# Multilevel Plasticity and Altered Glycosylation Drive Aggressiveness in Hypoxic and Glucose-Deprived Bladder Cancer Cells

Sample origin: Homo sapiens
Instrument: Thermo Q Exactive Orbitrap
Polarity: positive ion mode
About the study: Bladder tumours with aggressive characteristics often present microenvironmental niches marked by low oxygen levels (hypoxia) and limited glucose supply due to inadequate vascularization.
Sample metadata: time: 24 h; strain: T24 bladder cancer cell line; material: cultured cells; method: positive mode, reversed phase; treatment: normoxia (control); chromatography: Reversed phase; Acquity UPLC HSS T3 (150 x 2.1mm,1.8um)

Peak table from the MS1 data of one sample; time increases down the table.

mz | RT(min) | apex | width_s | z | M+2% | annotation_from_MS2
508.4628 | 12.28 | 6.6e5 | 320 | - | - |
530.4469 | 12.28 | 6.3e5 | 319 | - | - |
136.0641 | 12.37 | 3.8e5 | 56 | - | - |
89.0715 | 12.42 | 7.8e5 | 15 | - | - |
540.4806 | 12.48 | 3.9e5 | 319 | - | - |
135.9781 | 12.60 | 3.2e5 | 26 | - | - |
391.2835 | 12.62 | 2.7e7 | 7 | 1 | 4 |
149.0233 | 12.62 | 1.4e7 | 7 | 1 | - |
413.2657 | 12.62 | 1.9e6 | 7 | 1 | - |
121.0286 | 12.62 | 7.4e5 | 7 | - | - |
167.0338 | 12.62 | 5.5e5 | 7 | - | - |
429.2396 | 12.62 | 5.4e5 | 7 | 1 | - |
113.1327 | 12.62 | 4.5e5 | 7 | - | - |
71.0862 | 12.62 | 3.7e5 | 7 | - | - |
190.0497 | 12.62 | 3.6e5 | 7 | - | - |
371.3153 | 12.73 | 1.1e6 | 8 | 1 | - | Di(2-ethylhexyl) adipate, C22H42O4 [M+H]+
135.9797 | 12.78 | 4.0e5 | 56 | - | - |
536.1649 | 12.89 | 6.8e5 | 28 | 1 | 29 |
497.4744 | 12.94 | 3.2e5 | 305 | 1 | - |
178.0684 | 12.96 | 1.3e6 | 331 | - | - | C10H12NS+
509.4751 | 13.00 | 7.7e5 | 304 | - | - |
136.0162 | 13.00 | 4.2e5 | 64 | - | - |
338.3413 | 13.05 | 6.3e6 | 8 | 1 | 3 | FA 22:1 amide, C22H43NO [M+H]+
151.0405 | 13.05 | 5.0e5 | 317 | - | - |
113.1076 | 13.09 | 1.2e6 | 360 | - | - | C6H13N2+
89.0715 | 13.57 | 7.5e5 | 80 | - | - |
136.0215 | 13.59 | 5.0e7 | 109 | - | - |
150.0371 | 13.59 | 5.6e6 | 319 | - | - | C8H8NS+
787.6012 | 13.66 | 4.7e5 | 396 | - | - |
135.9797 | 13.84 | 3.5e5 | 14 | - | - |
136.0162 | 13.86 | 3.9e5 | 37 | - | - |
89.0715 | 13.88 | 6.9e5 | 10 | - | - |
89.0715 | 14.00 | 7.2e5 | 19 | - | - |
135.9784 | 14.09 | 3.4e5 | 27 | - | - |
136.0163 | 14.27 | 3.7e5 | 62 | - | - |
136.0215 | 14.36 | 4.6e7 | 49 | - | - |
681.4815 | 14.36 | 4.7e5 | 94 | - | - |
663.4519 | 14.38 | 2.3e6 | 92 | 1 | 11 |
680.4781 | 14.54 | 1.0e6 | 96 | - | - | C42H67NO4P+
89.0715 | 14.61 | 8.3e5 | 50 | - | - |
135.9798 | 14.65 | 3.3e5 | 29 | - | - |
136.0118 | 14.68 | 4.2e5 | 14 | - | - |
786.5978 | 14.72 | 9.7e5 | 392 | - | - | PC 36:2, C44H84NO8P [M+H]+
136.0136 | 14.74 | 4.4e5 | 7 | - | - |
136.0317 | 14.74 | 4.3e5 | 7 | - | - |
136.0303 | 14.77 | 4.3e5 | 22 | - | - |
149.0233 | 14.86 | 2.6e6 | 49 | - | - | C8H5O3+
136.0170 | 14.93 | 3.2e5 | 11 | - | - |
135.9785 | 14.99 | 3.4e5 | 20 | - | - |
521.4749 | 15.11 | 8.1e5 | 298 | - | - |
545.4748 | 15.11 | 4.7e5 | 289 | - | - |
136.0215 | 15.27 | 4.5e7 | 20 | - | - |
533.4745 | 15.27 | 6.2e5 | 297 | - | - |
136.0636 | 15.45 | 3.3e5 | 46 | - | - |
136.0166 | 15.45 | 3.2e5 | 22 | - | - |
139.0178 | 15.49 | 5.2e6 | 10 | - | - |
74.0971 | 15.49 | 1.6e6 | 286 | - | - |
685.4335 | 15.49 | 7.1e5 | 4 | - | - |
185.1147 | 15.49 | 4.2e5 | 7 | - | - |
288.9216 | 15.52 | 3.8e6 | 4 | - | - |
220.9343 | 15.52 | 3.5e6 | 5 | - | - |
104.1074 | 15.52 | 3.3e6 | 5 | - | - |
118.1228 | 15.52 | 2.2e6 | 5 | - | - | C6H16NO+
350.8919 | 15.52 | 1.5e6 | 5 | - | - |
418.8792 | 15.52 | 9.9e5 | 4 | - | - |
193.9736 | 15.52 | 9.4e5 | 5 | - | - |
217.1044 | 15.52 | 7.4e5 | 7 | - | - |
334.9143 | 15.52 | 6.1e5 | 4 | - | - |
486.8666 | 15.52 | 5.9e5 | 4 | - | - |
303.8970 | 15.52 | 4.9e5 | 5 | - | - |
304.8940 | 15.52 | 4.7e5 | 9 | - | - |
75.1005 | 15.52 | 4.5e5 | 8 | - | - |
261.1305 | 15.52 | 4.1e5 | 5 | - | - |
101.0714 | 15.52 | 3.6e5 | 7 | - | - |
307.9535 | 15.52 | 3.6e5 | 5 | - | - |
125.9863 | 15.54 | 1.6e7 | 20 | 1 | - |
163.1228 | 15.54 | 3.6e6 | 5 | 1 | - |
255.9438 | 15.54 | 3.4e6 | 6 | 1 | - |
174.1851 | 15.54 | 2.3e6 | 6 | 1 | - |
282.9046 | 15.54 | 1.8e6 | 5 | 1 | - |
173.0784 | 15.54 | 1.5e6 | 9 | 1 | - |
296.9707 | 15.54 | 1.2e6 | 5 | - | - |
214.9173 | 15.54 | 1.1e6 | 6 | - | - |
152.9470 | 15.54 | 9.1e5 | 6 | - | - |
323.9312 | 15.54 | 7.3e5 | 5 | - | - |
385.9016 | 15.54 | 5.9e5 | 5 | - | - |
297.8800 | 15.54 | 5.6e5 | 6 | - | - |
412.8623 | 15.54 | 5.0e5 | 4 | - | - |
111.0668 | 15.54 | 4.8e5 | 8 | - | - |
338.9065 | 15.54 | 3.9e5 | 6 | - | - |
266.9270 | 15.54 | 3.3e5 | 5 | - | - |
130.1590 | 15.56 | 1.1e7 | 6 | 1 | - |
81.5212 | 15.56 | 4.1e6 | 8 | - | - |
153.9932 | 15.56 | 3.9e6 | 17 | - | - |
181.9881 | 15.56 | 3.9e6 | 14 | 1 | - |
109.5219 | 15.56 | 3.1e6 | 13 | - | - |
139.9878 | 15.56 | 1.5e6 | 10 | - | - |
270.9192 | 15.56 | 1.4e6 | 6 | - | - |
115.9642 | 15.56 | 8.6e5 | 5 | - | - |
311.9456 | 15.56 | 8.0e5 | 6 | - | - |
312.9423 | 15.56 | 7.1e5 | 13 | - | - |
184.9855 | 15.56 | 6.8e5 | 10 | - | - |
141.9832 | 15.56 | 6.2e5 | 13 | - | - |
298.8769 | 15.56 | 5.6e5 | 9 | - | - |
91.0281 | 15.56 | 4.2e5 | 38 | - | - |
366.8642 | 15.56 | 3.2e5 | 8 | - | - |
186.9808 | 15.56 | 3.2e5 | 10 | - | - |
339.9032 | 15.56 | 3.2e5 | 8 | - | - |
111.0205 | 15.58 | 1.3e6 | 11 | - | - |
156.9906 | 15.58 | 7.2e5 | 11 | - | - |
112.0182 | 15.58 | 4.9e5 | 12 | - | - |
99.5127 | 15.58 | 3.2e5 | 16 | - | - |
301.1406 | 15.60 | 2.3e6 | 14 | - | - |
121.9581 | 15.60 | 3.5e5 | 8 | - | - |
117.9597 | 15.60 | 3.4e5 | 16 | - | - |
317.1145 | 15.60 | 3.1e5 | 9 | - | - |
144.9820 | 15.62 | 4.7e6 | 14 | 1 | 45 |
271.9160 | 15.62 | 2.1e6 | 18 | 1 | - |
89.0089 | 15.62 | 1.1e6 | 38 | - | - |
190.9791 | 15.62 | 3.8e5 | 10 | - | - |
154.9901 | 15.64 | 1.8e7 | 30 | 1 | - |
110.0203 | 15.64 | 9.7e6 | 26 | - | - |
145.0351 | 15.64 | 4.9e6 | 18 | 1 | 9 |
152.9948 | 15.64 | 1.2e6 | 29 | - | - |
109.0227 | 15.64 | 6.6e5 | 15 | - | - |
125.9643 | 15.64 | 4.3e5 | 25 | - | - |
178.9905 | 15.64 | 4.0e5 | 14 | - | - |
205.9715 | 15.64 | 4.0e5 | 10 | - | - |
194.9659 | 15.66 | 4.0e6 | 10 | - | - |
166.9710 | 15.66 | 1.3e6 | 8 | - | - |
110.5220 | 15.66 | 8.3e5 | 25 | - | - |
140.9512 | 15.66 | 6.0e5 | 29 | - | - |
165.9828 | 15.66 | 4.7e5 | 18 | - | - |
300.9201 | 15.66 | 4.2e5 | 20 | - | - |
203.9758 | 15.68 | 1.0e6 | 16 | - | - |
138.9952 | 15.68 | 6.7e5 | 32 | - | - |
222.9607 | 15.68 | 6.7e5 | 18 | - | - |
162.0704 | 15.70 | 5.9e5 | 16 | - | - |
246.9460 | 15.73 | 6.0e5 | 19 | - | - |
143.0395 | 15.75 | 3.6e7 | 20 | 1 | - |
219.9481 | 15.75 | 1.4e6 | 19 | - | - |
231.9707 | 15.75 | 1.1e6 | 18 | 1 | - |
215.9932 | 15.75 | 3.4e5 | 16 | - | - |
102.0134 | 15.77 | 1.1e7 | 10 | 1 | - |
247.9429 | 15.77 | 2.8e6 | 19 | 1 | - |
155.9904 | 15.77 | 3.8e5 | 28 | - | - |
90.0089 | 15.77 | 3.5e5 | 13 | - | - |
328.9147 | 15.77 | 3.2e5 | 22 | - | - |
172.9562 | 15.81 | 3.6e5 | 34 | - | - |
109.0227 | 15.85 | 4.6e5 | 9 | - | - |
158.0028 | 15.87 | 1.1e6 | 30 | - | - |
90.0090 | 15.87 | 3.5e5 | 21 | - | - |
88.5097 | 15.87 | 3.3e5 | 37 | - | - |
99.0141 | 15.90 | 4.9e5 | 41 | - | - |
73.5325 | 15.90 | 3.9e5 | 46 | - | - |
89.5073 | 15.94 | 5.0e6 | 25 | - | - |
195.9245 | 15.94 | 4.8e5 | 29 | - | - |
113.9639 | 15.96 | 2.9e7 | 61 | - | - |
169.9772 | 15.96 | 3.0e6 | 24 | - | - |
111.9847 | 15.96 | 7.7e5 | 27 | - | - |
246.9353 | 15.96 | 5.6e5 | 24 | - | - |
149.9560 | 15.96 | 3.6e5 | 22 | - | - |
171.9928 | 15.98 | 1.0e7 | 27 | 1 | - |
169.9975 | 15.98 | 6.7e5 | 22 | - | - |
214.0398 | 15.98 | 4.3e5 | 24 | - | - |
199.9877 | 16.00 | 4.9e5 | 36 | - | - |
275.8886 | 16.06 | 9.0e5 | 49 | - | - |
113.9662 | 16.06 | 4.8e5 | 5 | - | - |
148.9769 | 16.15 | 6.4e6 | 37 | - | - |
141.9586 | 16.68 | 1.2e7 | 106 | - | - |
171.9928 | 17.71 | 2.8e6 | 21 | - | - |
